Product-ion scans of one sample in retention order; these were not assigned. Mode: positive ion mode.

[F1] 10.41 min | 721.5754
59.0644|15
334.2472|3
347.2786|5
353.2415|8
354.8457|3
397.2728|24
397.3488|3
400.4450|2
417.0056|2
448.0743|6
481.0939|2
497.3648|3
501.1663|2
546.7927|3
580.5139|4
607.3856|7
651.7919|2
721.5761|100

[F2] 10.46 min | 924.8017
71.0862|14
109.1050|28
150.9600|31
205.1914|22
289.2499|16
313.2507|35
315.2739|20
575.5015|82
576.8839|21
577.5162|93
601.5019|47
603.5468|18
625.5100|22
627.5466|42
651.5365|100
779.6299|15
907.7735|55
924.8042|64

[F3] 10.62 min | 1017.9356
121.0980|5
147.1331|3
161.1262|4
163.1475|3
175.1469|10
189.1641|3
271.2313|4
367.3291|5
369.3539|100
370.3482|5
647.5628|5
649.5937|5
1017.9288|30

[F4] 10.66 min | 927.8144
45.0457|100
71.0846|11
83.0878|7
124.1226|8
289.2469|7
553.4330|6
599.5063|6
602.7355|5
604.1148|6
630.5662|15
670.9919|5
682.5196|6
783.6898|6
808.0054|6
892.7680|11
910.7708|8
910.8255|7
917.3704|7

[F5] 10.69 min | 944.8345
59.0617|45
59.9873|4
60.0814|20
61.0823|8
75.9072|4
88.0749|100
148.9548|5
492.1013|5
605.8500|3
692.3824|3
794.1010|3

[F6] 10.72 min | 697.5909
109.1003|14
218.0676|15
308.9630|6
310.2673|7
329.2394|89
329.3591|6
369.3415|8
406.3201|9
420.0275|11
435.4320|7
442.3835|7
467.2823|17
498.3295|9
503.5396|7
536.8998|6
556.9701|9
633.5007|9
697.5908|100

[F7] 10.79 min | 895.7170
69.9432|4
112.8792|5
161.8342|4
187.8382|4
209.7863|4
328.3551|4
419.2213|4
478.0218|4
478.8740|4
626.5120|4
650.4080|4
675.5281|4
692.4111|4
723.1743|4
803.1887|4
805.5769|6
881.9290|4
895.7184|100

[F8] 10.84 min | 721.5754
59.0607|26
119.0828|4
168.1943|4
241.0137|3
248.9170|4
358.0774|5
367.3005|3
384.4487|4
391.8789|4
397.2640|41
498.8080|3
509.4936|3
520.6151|5
631.6544|5
651.8082|6
692.9422|4
704.2220|4
721.5731|100

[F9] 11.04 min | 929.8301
44.0465|13
45.0457|100
93.0704|11
95.0833|30
165.1204|9
387.3707|12
476.2763|8
601.5090|30
602.5200|31
603.5125|20
604.5265|18
629.5572|35
630.5436|62
631.5535|12
632.5640|50
695.6787|8
809.0104|8
929.8242|20

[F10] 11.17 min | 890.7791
57.0691|4
420.0744|4
577.5104|11
589.5325|9
591.5350|100
591.8843|3
592.5534|8
603.5316|35
603.6238|4
617.5414|14
686.7892|5

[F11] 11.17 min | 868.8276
581.5473|34
582.5515|100
583.5631|9
584.5566|29

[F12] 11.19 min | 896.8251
45.0460|100
45.0655|18
71.9670|12
116.0003|10
201.1505|8
323.0332|12
329.0073|7
396.4460|7
466.0162|10
501.9370|7
565.2848|15
565.3421|7
589.2261|8
613.5126|13
724.2710|15
865.0919|8
866.4102|7
879.7350|10

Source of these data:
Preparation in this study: Urine frozen at -80 C; analysed by Q-TOF LC-MS/MS in positive mode; pooled group samples injected at two volumes.
Run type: pooled QC
Method: Q-TOF LC-MS/MS positive mode
Data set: Metabolomics Workbench ST000329 - GNPS - Minimal change disease and focal segmental sclerosis in urine
MassIVE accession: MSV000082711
